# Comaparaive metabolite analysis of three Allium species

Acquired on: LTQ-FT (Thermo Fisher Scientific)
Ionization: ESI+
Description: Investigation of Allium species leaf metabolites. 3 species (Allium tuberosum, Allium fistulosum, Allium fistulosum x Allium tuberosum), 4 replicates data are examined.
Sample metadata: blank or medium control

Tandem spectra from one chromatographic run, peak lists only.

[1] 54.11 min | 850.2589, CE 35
mz_values = [267.026, 281.138, 341.109, 355.072, 370.864, 429.003, 444.961, 814.476, 830.464, 831.387]
intensity_values = [22, 35, 17, 100, 29, 29, 29, 69, 17, 19]

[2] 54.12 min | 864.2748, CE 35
mz_values = [267.125, 281.043, 325.072, 340.975, 355.071, 370.940, 429.060, 445.015, 502.896, 765.436]
intensity_values = [27, 45, 12, 29, 100, 35, 31, 26, 15, 13]

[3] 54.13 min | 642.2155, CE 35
mz_values = [207.134, 223.034, 267.124, 281.095, 341.028, 355.026, 370.984, 429.065, 444.926, 623.298]
intensity_values = [14, 20, 24, 8, 10, 69, 100, 27, 36, 9]

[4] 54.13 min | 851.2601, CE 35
mz_values = [281.125, 355.065, 429.090, 503.135, 813.973, 814.843, 815.607, 831.591, 832.605, 833.739]
intensity_values = [38, 100, 31, 25, 36, 44, 77, 25, 36, 26]

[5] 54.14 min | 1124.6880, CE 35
mz_values = [994.609, 995.657, 1038.596, 1065.625, 1066.610, 1067.686, 1095.659, 1096.694, 1105.663, 1106.663]
intensity_values = [5, 7, 3, 67, 100, 6, 3, 5, 15, 25]

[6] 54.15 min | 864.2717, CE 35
mz_values = [251.163, 267.005, 281.163, 325.096, 341.136, 355.054, 370.956, 429.003, 445.008, 502.923]
intensity_values = [10, 30, 48, 14, 36, 100, 40, 32, 32, 13]

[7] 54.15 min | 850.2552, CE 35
mz_values = [266.985, 281.185, 355.112, 371.084, 428.907, 503.034, 813.844, 814.727, 830.444, 831.541]
intensity_values = [18, 25, 100, 25, 22, 16, 21, 47, 20, 22]

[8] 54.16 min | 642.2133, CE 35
mz_values = [207.150, 223.094, 267.167, 281.124, 341.131, 355.126, 371.014, 429.095, 444.846, 623.295]
intensity_values = [11, 17, 29, 9, 12, 76, 100, 24, 42, 9]

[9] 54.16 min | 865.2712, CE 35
mz_values = [267.078, 281.081, 324.997, 341.055, 355.052, 370.986, 428.921, 444.904, 502.909, 814.463]
intensity_values = [28, 39, 12, 26, 100, 35, 31, 31, 17, 13]

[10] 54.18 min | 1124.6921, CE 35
mz_values = [995.534, 1038.615, 1065.591, 1066.602, 1067.582, 1096.664, 1105.601, 1106.651]
intensity_values = [7, 4, 21, 100, 4, 4, 5, 24]

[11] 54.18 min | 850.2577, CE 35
mz_values = [267.103, 281.112, 341.061, 355.128, 370.986, 429.156, 444.981, 502.852, 814.026, 814.758]
intensity_values = [19, 45, 25, 100, 28, 27, 24, 18, 42, 51]

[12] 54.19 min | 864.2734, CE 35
mz_values = [267.123, 281.058, 325.036, 341.136, 355.058, 371.035, 429.056, 444.973, 502.825, 814.607]
intensity_values = [28, 41, 11, 28, 100, 34, 33, 28, 10, 10]

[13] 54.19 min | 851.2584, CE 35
mz_values = [251.028, 281.029, 355.064, 356.077, 371.027, 814.204, 815.171, 815.928, 832.265, 833.407]
intensity_values = [43, 46, 100, 64, 27, 28, 47, 49, 44, 56]

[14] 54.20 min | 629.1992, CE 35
mz_values = [340.176, 376.415, 415.139, 571.759, 582.765, 592.496, 596.457, 601.414, 610.479, 611.284]
intensity_values = [14, 14, 100, 19, 14, 17, 13, 20, 100, 46]

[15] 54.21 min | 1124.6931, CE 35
mz_values = [994.598, 995.630, 1038.711, 1065.618, 1066.610, 1067.637, 1096.720, 1105.656, 1106.690]
intensity_values = [4, 7, 4, 44, 100, 7, 3, 8, 27]

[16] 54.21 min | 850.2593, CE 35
mz_values = [267.141, 281.174, 355.075, 371.026, 429.023, 444.981, 502.904, 814.603, 830.455, 831.525]
intensity_values = [18, 38, 100, 25, 31, 22, 18, 72, 24, 35]

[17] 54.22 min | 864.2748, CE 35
mz_values = [267.057, 281.065, 324.962, 341.089, 355.081, 370.957, 429.027, 444.882, 502.833, 814.434]
intensity_values = [29, 48, 13, 33, 100, 37, 33, 30, 14, 9]

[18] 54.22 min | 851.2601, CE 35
mz_values = [267.104, 281.129, 355.091, 356.074, 370.982, 445.039, 502.674, 814.468, 815.641, 832.764]
intensity_values = [23, 30, 100, 36, 37, 37, 23, 97, 25, 56]

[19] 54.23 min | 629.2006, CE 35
mz_values = [415.324, 571.630, 583.472, 592.361, 593.521, 596.602, 597.284, 610.406, 611.419, 620.266]
intensity_values = [78, 17, 23, 28, 16, 19, 28, 71, 100, 18]

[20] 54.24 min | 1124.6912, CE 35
mz_values = [899.630, 994.775, 995.600, 1038.738, 1065.582, 1066.616, 1067.611, 1096.694, 1105.632, 1106.619]
intensity_values = [2, 6, 7, 4, 53, 100, 6, 3, 11, 26]

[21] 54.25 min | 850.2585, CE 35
mz_values = [267.159, 281.123, 341.021, 355.109, 370.929, 428.991, 444.812, 502.881, 814.430, 831.365]
intensity_values = [21, 33, 18, 100, 27, 31, 30, 24, 72, 20]

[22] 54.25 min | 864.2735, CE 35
mz_values = [251.003, 267.075, 281.096, 325.156, 341.077, 355.157, 370.986, 428.951, 444.884, 503.013]
intensity_values = [9, 29, 40, 16, 25, 100, 35, 31, 32, 14]

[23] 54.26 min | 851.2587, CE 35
mz_values = [281.062, 355.105, 356.083, 428.978, 502.931, 814.316, 815.090, 815.759, 832.271, 833.054]
intensity_values = [24, 100, 38, 27, 26, 35, 52, 37, 25, 37]

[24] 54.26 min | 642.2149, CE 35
mz_values = [207.020, 223.084, 267.057, 281.170, 341.101, 355.163, 370.917, 429.066, 444.926, 623.313]
intensity_values = [10, 22, 29, 12, 10, 76, 100, 25, 41, 11]

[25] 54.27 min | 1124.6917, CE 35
mz_values = [864.514, 994.698, 995.664, 1038.664, 1065.847, 1066.685, 1067.716, 1096.702, 1105.669, 1106.686]
intensity_values = [2, 4, 7, 4, 43, 100, 8, 4, 6, 29]

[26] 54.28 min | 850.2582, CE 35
mz_values = [267.018, 281.145, 355.148, 370.939, 429.103, 444.954, 502.769, 814.423, 830.423, 831.362]
intensity_values = [21, 31, 100, 27, 22, 31, 15, 80, 38, 22]

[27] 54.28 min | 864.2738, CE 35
mz_values = [250.958, 267.068, 281.048, 325.043, 341.074, 355.047, 370.905, 429.093, 444.971, 502.914]
intensity_values = [10, 27, 44, 12, 31, 100, 36, 29, 28, 12]

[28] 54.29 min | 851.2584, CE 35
mz_values = [267.064, 341.082, 355.053, 356.147, 371.018, 445.077, 814.218, 815.107, 832.382, 833.157]
intensity_values = [32, 32, 100, 30, 30, 29, 71, 87, 48, 36]

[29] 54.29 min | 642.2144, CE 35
mz_values = [207.111, 223.043, 267.058, 281.056, 297.053, 355.037, 371.057, 429.050, 444.926, 592.745]
intensity_values = [12, 20, 24, 10, 10, 77, 100, 24, 38, 9]

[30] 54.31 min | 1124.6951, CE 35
mz_values = [994.565, 995.589, 1038.599, 1062.723, 1065.766, 1066.624, 1067.637, 1096.621, 1105.773, 1106.667]
intensity_values = [3, 8, 3, 2, 40, 100, 11, 4, 8, 28]

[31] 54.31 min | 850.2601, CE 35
mz_values = [267.018, 281.150, 341.143, 355.052, 370.971, 428.946, 444.971, 503.058, 814.534, 830.431]
intensity_values = [18, 32, 19, 100, 21, 20, 31, 21, 83, 24]

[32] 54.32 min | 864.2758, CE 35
mz_values = [251.064, 267.116, 281.135, 325.092, 341.104, 355.026, 370.952, 429.076, 444.863, 502.962]
intensity_values = [10, 26, 40, 9, 31, 100, 32, 28, 27, 14]

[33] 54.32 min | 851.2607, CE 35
mz_values = [267.152, 281.096, 355.101, 356.172, 370.951, 429.137, 444.961, 814.386, 815.391, 832.852]
intensity_values = [27, 41, 100, 29, 42, 28, 28, 51, 78, 33]

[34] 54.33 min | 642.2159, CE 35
mz_values = [207.153, 223.006, 266.987, 281.113, 341.071, 355.048, 370.957, 429.107, 444.905, 623.353]
intensity_values = [13, 21, 27, 10, 10, 78, 100, 28, 32, 12]

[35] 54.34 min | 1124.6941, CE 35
mz_values = [864.501, 994.632, 995.679, 1038.665, 1065.664, 1066.661, 1067.642, 1096.714, 1105.654, 1106.674]
intensity_values = [3, 5, 7, 4, 44, 100, 6, 4, 11, 27]

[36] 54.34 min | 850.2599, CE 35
mz_values = [281.125, 340.993, 355.149, 370.982, 429.017, 444.943, 502.911, 814.466, 830.366, 831.545]
intensity_values = [34, 25, 100, 21, 29, 29, 25, 88, 22, 29]

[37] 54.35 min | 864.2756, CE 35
mz_values = [267.073, 281.090, 325.013, 341.091, 355.014, 371.017, 429.049, 445.029, 502.853, 814.450]
intensity_values = [27, 45, 14, 34, 100, 40, 25, 25, 13, 12]

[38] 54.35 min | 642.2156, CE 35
mz_values = [207.096, 223.139, 267.091, 281.125, 355.095, 370.922, 429.039, 444.943, 592.592, 623.354]
intensity_values = [13, 18, 28, 14, 74, 100, 25, 38, 9, 10]

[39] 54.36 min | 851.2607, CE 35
mz_values = [281.140, 355.030, 356.164, 370.908, 429.008, 814.196, 814.854, 815.563, 832.588, 833.617]
intensity_values = [27, 100, 27, 39, 29, 60, 36, 45, 48, 28]

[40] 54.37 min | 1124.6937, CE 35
mz_values = [994.636, 995.647, 1037.717, 1038.604, 1065.647, 1066.615, 1067.701, 1096.621, 1105.707, 1106.672]
intensity_values = [4, 7, 3, 4, 52, 100, 7, 4, 12, 24]

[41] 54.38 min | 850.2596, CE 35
mz_values = [281.082, 341.021, 355.042, 370.977, 429.116, 445.032, 502.868, 814.250, 830.397, 831.374]
intensity_values = [29, 23, 100, 19, 22, 22, 20, 67, 27, 18]

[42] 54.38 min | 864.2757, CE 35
mz_values = [251.089, 267.000, 281.176, 325.071, 341.130, 355.029, 371.067, 429.097, 444.894, 502.975]
intensity_values = [10, 28, 51, 14, 30, 100, 36, 28, 32, 17]

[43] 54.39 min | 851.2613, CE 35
mz_values = [281.140, 355.062, 370.962, 444.935, 502.782, 814.401, 815.044, 815.759, 832.660, 833.562]
intensity_values = [43, 100, 43, 27, 18, 48, 27, 36, 49, 20]

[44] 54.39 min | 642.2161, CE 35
mz_values = [207.056, 223.037, 266.984, 281.185, 341.143, 355.131, 370.969, 429.082, 444.859, 623.248]
intensity_values = [12, 22, 32, 12, 10, 84, 100, 24, 46, 10]

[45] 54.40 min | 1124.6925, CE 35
mz_values = [994.622, 995.707, 1038.617, 1065.640, 1066.622, 1067.587, 1096.684, 1105.759, 1106.661]
intensity_values = [3, 7, 4, 40, 100, 5, 4, 10, 26]

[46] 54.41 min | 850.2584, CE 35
mz_values = [267.089, 281.164, 341.096, 355.086, 370.961, 428.909, 444.841, 502.810, 814.538, 831.526]
intensity_values = [19, 33, 18, 100, 24, 26, 17, 25, 74, 20]

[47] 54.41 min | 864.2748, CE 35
mz_values = [251.105, 267.044, 281.062, 325.110, 341.084, 355.167, 370.909, 429.074, 444.947, 502.872]
intensity_values = [10, 28, 47, 11, 29, 100, 34, 31, 38, 17]

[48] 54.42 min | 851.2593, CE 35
mz_values = [267.075, 281.134, 325.086, 354.995, 356.092, 503.734, 814.353, 815.571, 832.342, 833.144]
intensity_values = [39, 51, 32, 100, 77, 29, 40, 90, 56, 81]

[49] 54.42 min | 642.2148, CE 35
mz_values = [207.174, 223.075, 267.010, 281.132, 341.077, 355.147, 370.994, 429.162, 444.889, 623.311]
intensity_values = [11, 22, 27, 10, 10, 79, 100, 31, 39, 10]

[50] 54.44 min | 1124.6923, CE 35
mz_values = [994.654, 995.644, 1038.639, 1062.600, 1065.592, 1066.607, 1067.662, 1096.694, 1105.827, 1106.707]
intensity_values = [3, 7, 4, 2, 34, 100, 7, 4, 10, 24]

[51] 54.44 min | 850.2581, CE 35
mz_values = [267.103, 281.078, 341.144, 355.116, 370.991, 428.963, 444.924, 502.862, 814.469, 830.596]
intensity_values = [23, 39, 23, 100, 23, 22, 24, 20, 85, 22]

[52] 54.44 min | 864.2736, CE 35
mz_values = [251.076, 266.979, 281.074, 325.027, 341.070, 355.045, 371.057, 428.969, 444.978, 503.019]
intensity_values = [11, 27, 50, 13, 32, 100, 34, 32, 33, 14]

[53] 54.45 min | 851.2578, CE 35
mz_values = [281.150, 341.204, 355.003, 356.061, 445.066, 502.923, 805.300, 814.586, 815.721, 832.310]
intensity_values = [24, 33, 100, 49, 23, 23, 23, 32, 48, 64]

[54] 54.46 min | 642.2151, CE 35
mz_values = [207.116, 223.035, 267.041, 281.158, 341.099, 355.088, 371.070, 429.081, 444.879, 623.277]
intensity_values = [12, 21, 26, 9, 9, 71, 100, 22, 37, 10]

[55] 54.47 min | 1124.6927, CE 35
mz_values = [994.571, 995.584, 1038.697, 1065.754, 1066.627, 1067.696, 1096.617, 1105.730, 1106.640, 1107.680]
intensity_values = [4, 8, 4, 46, 100, 8, 3, 7, 24, 2]

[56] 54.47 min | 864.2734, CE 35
mz_values = [250.986, 267.086, 281.064, 325.150, 341.045, 355.068, 370.917, 429.074, 444.887, 502.876]
intensity_values = [10, 27, 40, 13, 28, 100, 40, 31, 31, 17]

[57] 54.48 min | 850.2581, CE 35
mz_values = [267.112, 281.158, 355.133, 371.119, 428.995, 444.943, 502.924, 814.543, 830.448, 831.550]
intensity_values = [36, 47, 100, 24, 36, 37, 25, 97, 32, 27]

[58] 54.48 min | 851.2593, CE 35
mz_values = [267.123, 281.037, 341.040, 355.074, 356.146, 429.081, 814.497, 815.404, 832.351, 833.257]
intensity_values = [31, 54, 33, 100, 34, 32, 83, 50, 58, 34]

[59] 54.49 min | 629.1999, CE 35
mz_values = [415.108, 416.482, 438.842, 484.312, 584.105, 591.933, 593.361, 596.817, 610.353, 611.505]
intensity_values = [26, 15, 22, 15, 21, 31, 36, 15, 93, 100]

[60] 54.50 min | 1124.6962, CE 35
mz_values = [864.435, 995.555, 1038.648, 1062.753, 1065.826, 1066.696, 1067.721, 1096.535, 1105.823, 1106.698]
intensity_values = [3, 9, 4, 2, 44, 100, 10, 5, 7, 26]

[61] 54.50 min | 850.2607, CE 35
mz_values = [281.084, 341.157, 355.162, 371.066, 429.010, 444.990, 502.968, 814.615, 830.455, 831.571]
intensity_values = [34, 16, 100, 22, 24, 22, 21, 70, 16, 22]

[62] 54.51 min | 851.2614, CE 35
mz_values = [267.009, 281.139, 341.041, 354.987, 356.139, 370.969, 814.111, 815.500, 832.517, 833.272]
intensity_values = [35, 43, 31, 100, 54, 57, 72, 87, 43, 57]

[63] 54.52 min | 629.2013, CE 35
mz_values = [415.091, 417.331, 516.418, 583.397, 586.867, 592.266, 593.382, 596.466, 610.543, 611.516]
intensity_values = [24, 18, 24, 25, 23, 24, 25, 16, 100, 57]

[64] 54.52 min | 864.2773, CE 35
mz_values = [251.128, 266.958, 281.146, 325.142, 341.090, 355.044, 371.095, 428.949, 444.928, 502.863]
intensity_values = [10, 29, 41, 11, 25, 100, 33, 28, 33, 12]

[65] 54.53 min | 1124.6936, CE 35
mz_values = [994.648, 995.644, 1038.646, 1065.659, 1066.634, 1067.653, 1095.689, 1096.659, 1105.648, 1106.651]
intensity_values = [5, 7, 4, 65, 100, 6, 3, 5, 15, 26]

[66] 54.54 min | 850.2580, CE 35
mz_values = [267.076, 281.098, 340.971, 355.078, 371.046, 429.005, 444.927, 502.701, 814.513, 830.383]
intensity_values = [24, 38, 19, 100, 31, 23, 23, 22, 85, 20]

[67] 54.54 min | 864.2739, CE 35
mz_values = [250.999, 267.008, 281.074, 325.132, 341.003, 355.036, 370.932, 429.019, 444.868, 502.870]
intensity_values = [13, 29, 48, 13, 31, 100, 38, 32, 32, 15]

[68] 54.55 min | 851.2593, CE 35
mz_values = [281.068, 355.094, 356.039, 370.904, 429.029, 444.926, 814.388, 815.459, 831.711, 832.673]
intensity_values = [34, 100, 39, 27, 37, 23, 84, 26, 30, 43]

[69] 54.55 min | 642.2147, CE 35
mz_values = [207.114, 223.120, 267.055, 281.161, 297.119, 341.095, 355.065, 370.950, 429.116, 444.960]
intensity_values = [14, 21, 27, 11, 7, 8, 75, 100, 26, 40]

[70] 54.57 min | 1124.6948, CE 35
mz_values = [994.677, 995.601, 1038.603, 1065.681, 1066.678, 1067.642, 1095.628, 1096.644, 1105.634, 1106.686]
intensity_values = [6, 7, 3, 66, 100, 6, 3, 4, 15, 28]

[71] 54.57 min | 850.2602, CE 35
mz_values = [267.068, 281.119, 340.996, 355.135, 371.011, 428.951, 444.987, 502.851, 813.820, 814.594]
intensity_values = [22, 44, 17, 100, 28, 26, 29, 20, 22, 58]

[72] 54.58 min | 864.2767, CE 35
mz_values = [251.086, 267.156, 281.024, 325.009, 340.998, 355.027, 370.997, 429.058, 444.966, 502.808]
intensity_values = [12, 31, 46, 13, 36, 100, 42, 38, 28, 16]

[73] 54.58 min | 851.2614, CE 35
mz_values = [266.947, 281.091, 355.068, 356.095, 444.946, 553.693, 814.409, 815.488, 832.602, 833.598]
intensity_values = [43, 51, 100, 41, 41, 30, 99, 55, 59, 32]

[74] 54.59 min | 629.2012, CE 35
mz_values = [415.293, 416.133, 443.311, 494.913, 585.562, 592.378, 593.491, 596.698, 610.516, 611.408]
intensity_values = [48, 17, 15, 16, 23, 54, 22, 14, 100, 89]

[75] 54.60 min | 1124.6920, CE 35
mz_values = [864.464, 994.561, 995.657, 1038.659, 1065.648, 1066.636, 1067.693, 1096.696, 1105.639, 1106.689]
intensity_values = [2, 4, 7, 4, 53, 100, 4, 3, 11, 28]

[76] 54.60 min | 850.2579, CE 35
mz_values = [267.117, 281.094, 341.024, 355.105, 371.008, 444.999, 502.774, 813.929, 814.688, 831.423]
intensity_values = [21, 32, 24, 100, 24, 25, 24, 39, 50, 22]

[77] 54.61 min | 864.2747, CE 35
mz_values = [251.100, 267.086, 281.170, 325.006, 341.120, 355.135, 370.991, 429.038, 444.889, 502.948]
intensity_values = [10, 27, 43, 10, 28, 100, 33, 31, 26, 14]

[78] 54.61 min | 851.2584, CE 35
mz_values = [281.161, 355.115, 356.161, 370.826, 429.155, 502.896, 814.397, 815.289, 832.603, 833.461]
intensity_values = [38, 100, 23, 18, 30, 21, 72, 44, 57, 19]

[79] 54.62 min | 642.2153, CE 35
mz_values = [207.050, 223.016, 266.999, 281.144, 296.980, 355.075, 371.007, 429.018, 444.970, 623.258]
intensity_values = [17, 24, 30, 11, 9, 82, 100, 26, 43, 8]

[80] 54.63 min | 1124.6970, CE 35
mz_values = [994.629, 995.606, 1038.661, 1065.670, 1066.617, 1067.580, 1096.656, 1105.639, 1106.656, 1107.727]
intensity_values = [5, 7, 4, 50, 100, 8, 4, 11, 25, 3]

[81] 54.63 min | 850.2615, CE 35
mz_values = [267.096, 281.097, 341.032, 355.159, 370.908, 429.100, 444.962, 503.067, 814.558, 830.384]
intensity_values = [18, 27, 20, 100, 30, 18, 25, 20, 76, 17]

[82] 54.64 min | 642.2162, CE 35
mz_values = [207.114, 223.024, 267.010, 281.174, 340.981, 355.088, 370.910, 428.997, 445.011, 623.345]
intensity_values = [14, 23, 26, 11, 9, 74, 100, 23, 39, 9]

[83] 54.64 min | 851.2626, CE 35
mz_values = [281.183, 282.230, 355.010, 355.945, 428.700, 445.004, 814.801, 815.709, 831.756, 832.726]
intensity_values = [29, 22, 100, 55, 24, 26, 33, 49, 24, 45]

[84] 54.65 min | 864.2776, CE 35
mz_values = [251.030, 267.072, 281.153, 324.993, 341.109, 355.056, 371.015, 429.034, 444.849, 503.085]
intensity_values = [13, 32, 40, 11, 31, 100, 39, 29, 31, 11]

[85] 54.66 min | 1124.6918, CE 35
mz_values = [994.641, 995.718, 1038.701, 1065.660, 1066.617, 1067.611, 1095.700, 1096.681, 1105.672, 1106.669]
intensity_values = [5, 6, 4, 53, 100, 6, 3, 3, 13, 26]

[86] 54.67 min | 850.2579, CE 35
mz_values = [267.024, 281.055, 341.071, 355.037, 371.053, 429.100, 444.931, 502.902, 814.502, 830.324]
intensity_values = [17, 37, 20, 100, 22, 29, 21, 19, 73, 22]

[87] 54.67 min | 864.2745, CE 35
mz_values = [267.051, 281.067, 325.086, 341.085, 355.064, 370.894, 428.978, 445.027, 502.820, 814.517]
intensity_values = [27, 43, 12, 32, 100, 34, 32, 26, 16, 10]

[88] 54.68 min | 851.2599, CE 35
mz_values = [267.139, 281.054, 355.054, 356.025, 429.098, 444.993, 814.510, 815.412, 831.991, 833.297]
intensity_values = [18, 27, 100, 27, 24, 18, 55, 37, 51, 23]

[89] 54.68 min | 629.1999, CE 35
mz_values = [436.930, 516.348, 568.162, 582.587, 591.181, 592.325, 596.547, 610.515, 611.367, 620.152]
intensity_values = [11, 20, 10, 15, 26, 27, 35, 100, 56, 10]

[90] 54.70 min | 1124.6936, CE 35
mz_values = [994.584, 995.594, 1037.814, 1038.692, 1065.626, 1066.621, 1067.645, 1096.580, 1105.664, 1106.666]
intensity_values = [4, 8, 2, 4, 47, 100, 7, 4, 12, 22]

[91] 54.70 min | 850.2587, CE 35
mz_values = [267.045, 281.133, 341.040, 355.156, 370.972, 428.942, 444.952, 502.935, 814.536, 830.602]
intensity_values = [24, 47, 18, 100, 27, 35, 33, 25, 89, 22]

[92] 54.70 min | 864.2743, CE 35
mz_values = [267.075, 281.058, 325.102, 341.026, 355.103, 370.991, 428.993, 444.903, 502.798, 814.413]
intensity_values = [28, 49, 10, 31, 100, 37, 29, 26, 13, 9]

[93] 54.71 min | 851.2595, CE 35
mz_values = [267.190, 281.177, 325.013, 341.067, 355.033, 356.023, 370.981, 814.555, 815.433, 832.592]
intensity_values = [32, 35, 25, 22, 79, 53, 36, 68, 81, 100]

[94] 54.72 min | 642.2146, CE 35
mz_values = [207.124, 223.115, 266.966, 281.131, 341.031, 355.058, 371.003, 429.042, 445.053, 623.328]
intensity_values = [14, 22, 26, 13, 9, 75, 100, 31, 35, 13]

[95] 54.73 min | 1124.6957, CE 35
mz_values = [864.576, 994.565, 995.551, 1038.608, 1065.729, 1066.659, 1067.673, 1096.599, 1105.745, 1106.689]
intensity_values = [2, 3, 7, 4, 38, 100, 6, 3, 9, 23]

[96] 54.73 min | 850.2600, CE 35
mz_values = [267.087, 281.070, 355.072, 371.014, 429.025, 444.983, 502.967, 814.464, 830.359, 831.424]
intensity_values = [17, 27, 100, 20, 24, 25, 21, 82, 19, 21]

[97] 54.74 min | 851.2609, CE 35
mz_values = [266.951, 281.049, 341.018, 355.085, 370.971, 428.941, 445.047, 814.368, 815.377, 832.498]
intensity_values = [27, 28, 18, 100, 29, 28, 24, 83, 44, 46]

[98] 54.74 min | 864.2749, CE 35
mz_values = [267.069, 281.000, 325.083, 341.096, 355.051, 370.898, 428.978, 444.996, 502.828, 814.710]
intensity_values = [33, 48, 11, 32, 100, 38, 35, 29, 14, 11]

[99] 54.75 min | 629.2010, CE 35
mz_values = [371.341, 414.772, 415.418, 569.620, 592.127, 593.365, 597.671, 601.448, 610.650, 611.454]
intensity_values = [19, 21, 20, 18, 22, 21, 22, 19, 100, 56]

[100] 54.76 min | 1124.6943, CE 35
mz_values = [994.627, 995.588, 1038.664, 1065.612, 1066.622, 1067.615, 1096.736, 1105.779, 1106.669, 1107.722]
intensity_values = [3, 6, 4, 42, 100, 8, 4, 11, 23, 2]

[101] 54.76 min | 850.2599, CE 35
mz_values = [266.991, 281.135, 355.122, 371.045, 428.943, 444.978, 502.904, 814.345, 830.366, 831.557]
intensity_values = [25, 33, 100, 20, 23, 27, 19, 61, 16, 22]

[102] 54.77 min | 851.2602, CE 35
mz_values = [280.968, 355.089, 356.071, 429.102, 445.040, 814.396, 815.283, 815.989, 832.162, 833.106]
intensity_values = [55, 100, 66, 58, 52, 37, 96, 43, 50, 58]

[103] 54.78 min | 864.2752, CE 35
mz_values = [251.107, 267.079, 281.077, 325.112, 341.019, 355.149, 370.966, 429.044, 444.974, 502.942]
intensity_values = [10, 28, 43, 13, 30, 100, 40, 33, 26, 12]

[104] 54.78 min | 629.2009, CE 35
mz_values = [395.217, 415.330, 569.189, 582.547, 586.472, 591.343, 592.440, 593.175, 610.492, 611.385]
intensity_values = [13, 35, 24, 19, 15, 14, 17, 21, 79, 100]

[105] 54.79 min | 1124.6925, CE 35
mz_values = [864.562, 994.569, 995.549, 1038.674, 1065.864, 1066.680, 1067.623, 1096.643, 1105.591, 1106.656]
intensity_values = [2, 3, 7, 4, 52, 100, 7, 4, 6, 28]

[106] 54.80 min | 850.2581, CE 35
mz_values = [267.053, 281.100, 341.100, 355.082, 370.973, 429.130, 444.925, 502.965, 813.841, 814.593]
intensity_values = [17, 28, 20, 100, 25, 17, 18, 24, 18, 59]

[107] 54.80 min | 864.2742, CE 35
mz_values = [267.081, 281.063, 325.101, 341.134, 355.129, 371.016, 429.062, 444.935, 503.115, 814.576]
intensity_values = [25, 41, 16, 27, 100, 32, 25, 29, 11, 11]

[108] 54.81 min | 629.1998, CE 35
mz_values = [415.363, 569.364, 583.460, 591.319, 592.475, 593.507, 597.293, 601.339, 610.469, 611.315]
intensity_values = [44, 32, 38, 31, 63, 55, 39, 33, 85, 100]

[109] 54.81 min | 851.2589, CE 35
mz_values = [280.971, 341.017, 355.110, 355.997, 371.049, 444.974, 502.971, 814.372, 815.440, 832.579]
intensity_values = [57, 28, 73, 21, 31, 30, 27, 100, 32, 51]

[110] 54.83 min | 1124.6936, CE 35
mz_values = [864.475, 994.554, 995.637, 1038.611, 1065.642, 1066.624, 1067.573, 1096.636, 1105.718, 1106.680]
intensity_values = [3, 4, 7, 3, 39, 100, 7, 4, 10, 24]

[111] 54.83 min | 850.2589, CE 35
mz_values = [267.130, 281.161, 341.048, 355.081, 371.051, 428.861, 445.017, 502.840, 813.903, 814.607]
intensity_values = [24, 34, 20, 100, 28, 25, 18, 15, 29, 61]

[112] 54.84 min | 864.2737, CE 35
mz_values = [251.087, 267.061, 281.076, 325.102, 341.115, 355.044, 371.024, 429.058, 444.909, 503.053]
intensity_values = [9, 24, 40, 12, 29, 100, 32, 23, 27, 10]

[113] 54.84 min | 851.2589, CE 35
mz_values = [281.184, 282.157, 355.136, 356.204, 370.865, 429.008, 503.053, 815.527, 831.730, 832.614]
intensity_values = [22, 20, 48, 37, 27, 41, 26, 100, 21, 71]

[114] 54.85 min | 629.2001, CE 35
mz_values = [415.320, 416.410, 445.165, 517.352, 583.374, 591.346, 592.263, 597.227, 610.394, 611.438]
intensity_values = [21, 11, 13, 13, 19, 19, 14, 17, 73, 100]

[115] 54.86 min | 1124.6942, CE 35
mz_values = [994.521, 995.649, 1038.667, 1065.752, 1066.667, 1067.599, 1096.703, 1105.832, 1106.717, 1107.741]
intensity_values = [3, 8, 4, 37, 100, 8, 4, 9, 25, 3]

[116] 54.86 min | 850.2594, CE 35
mz_values = [266.996, 281.050, 355.003, 370.979, 428.924, 444.974, 503.049, 813.817, 814.749, 830.345]
intensity_values = [25, 41, 100, 26, 26, 25, 20, 26, 64, 24]

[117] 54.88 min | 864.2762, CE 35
mz_values = [267.031, 281.128, 325.040, 341.090, 355.089, 371.040, 429.005, 444.852, 502.943, 814.404]
intensity_values = [32, 41, 15, 33, 100, 40, 30, 30, 18, 14]

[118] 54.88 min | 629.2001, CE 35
mz_values = [340.135, 372.029, 415.322, 570.806, 587.515, 591.464, 592.550, 593.576, 610.692, 611.534]
intensity_values = [17, 21, 28, 15, 17, 26, 30, 22, 85, 100]
